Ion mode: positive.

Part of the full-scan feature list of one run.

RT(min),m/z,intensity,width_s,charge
16.82,631.580,4.0e1,4,-
16.82,724.653,2.3e1,4,-
16.82,698.660,2.0e1,5,-
16.83,661.628,3.5e1,9,-
16.83,720.748,2.0e1,3,-
16.83,326.877,1.8e1,6,-
16.84,570.587,3.5e1,4,-
16.84,129.989,2.3e1,11,-
16.84,521.488,2.2e1,6,-
16.84,676.656,5.5e1,2,-
16.84,512.514,5.2e1,4,-
16.84,672.624,4.7e1,5,-
16.84,635.622,4.6e1,4,-
16.84,601.534,4.2e1,7,-
16.84,586.522,3.9e1,4,-
16.84,603.563,3.4e1,7,-
16.84,722.732,1.9e1,4,-
16.84,470.464,1.8e1,6,-
16.84,438.410,1.4e1,3,-
16.85,647.612,4.6e1,4,-
16.85,670.626,4.2e1,7,-
16.85,572.502,3.6e1,6,-
16.85,684.637,3.1e1,9,-
16.85,855.185,2.0e1,6,-
16.85,741.853,1.9e1,4,-
16.85,857.194,1.7e1,5,-
16.85,436.370,1.5e1,8,-
16.85,357.256,1.3e1,3,-
16.86,157.085,6.7e1,7,-
16.86,638.635,6.3e1,11,-
16.86,588.543,5.8e1,5,-
16.86,565.555,5.4e1,7,-
16.86,652.663,5.4e1,9,-
16.86,653.640,3.0e1,4,-
16.86,547.489,2.7e1,5,-
16.86,626.653,2.4e1,4,-
16.86,537.913,2.2e1,4,-
16.87,637.643,3.7e1,3,-
16.87,702.866,3.1e1,7,-
16.87,716.684,2.7e1,4,-
16.87,585.511,2.7e1,4,-
16.87,401.944,2.4e1,6,-
16.87,441.324,2.1e1,4,-
16.87,170.092,1.0e1,4,-
16.88,581.581,4.8e1,8,-
16.88,535.497,4.2e1,7,-
16.88,615.565,4.1e1,7,-
16.88,513.502,2.1e1,6,-
16.88,462.849,1.5e1,4,-
16.88,243.945,1.4e1,5,-
16.88,870.778,1.3e1,6,-
16.89,678.671,5.3e1,5,-
16.89,539.533,4.9e1,12,-
16.89,645.609,3.1e1,3,-
16.89,615.550,3.1e1,9,-
16.89,685.427,2.4e1,10,-
16.89,565.190,1.7e1,4,-
16.89,598.648,1.7e1,5,-
16.90,265.964,6.7e1,10,-
16.90,579.560,5.3e1,12,-
16.90,609.611,4.9e1,4,-
16.90,553.544,4.5e1,18,-
16.90,611.623,4.0e1,14,-
16.90,555.549,4.0e1,3,-
16.90,494.473,3.8e1,10,-
16.90,558.090,2.9e1,4,-
16.90,480.458,2.4e1,2,-
16.90,490.436,1.5e1,7,-
16.90,566.199,1.3e1,4,-
16.90,674.651,5.6e1,24,-
16.90,666.679,4.9e1,7,-
16.90,688.669,4.7e1,9,-
16.90,557.100,4.1e1,4,-
16.90,572.517,4.0e1,3,-
16.90,564.194,3.6e1,3,-
16.90,677.689,2.8e1,4,-
16.91,522.496,6.4e1,10,-
16.91,662.655,6.3e1,14,-
16.91,652.671,5.1e1,6,-
16.91,704.694,4.2e1,4,-
16.91,466.436,2.0e1,5,-
16.92,533.472,3.4e1,4,-
16.92,406.324,3.2e1,3,-
16.92,700.657,3.1e1,3,-
16.92,712.673,2.7e1,4,-
16.93,157.081,6.4e1,12,-
16.93,642.592,4.7e1,12,-
16.93,678.684,4.3e1,6,-
16.93,668.657,3.0e1,3,-
16.93,569.584,3.0e1,5,-
16.93,509.486,2.1e1,4,-
16.93,655.595,1.9e1,4,-
16.94,602.562,6.0e1,6,-
16.94,362.927,5.9e1,24,-
16.94,512.504,5.6e1,7,-
16.94,690.675,4.5e1,5,-
16.94,518.470,3.0e1,9,-
16.94,599.498,2.1e1,3,-
16.95,633.615,4.7e1,4,-
16.95,549.511,3.6e1,7,-
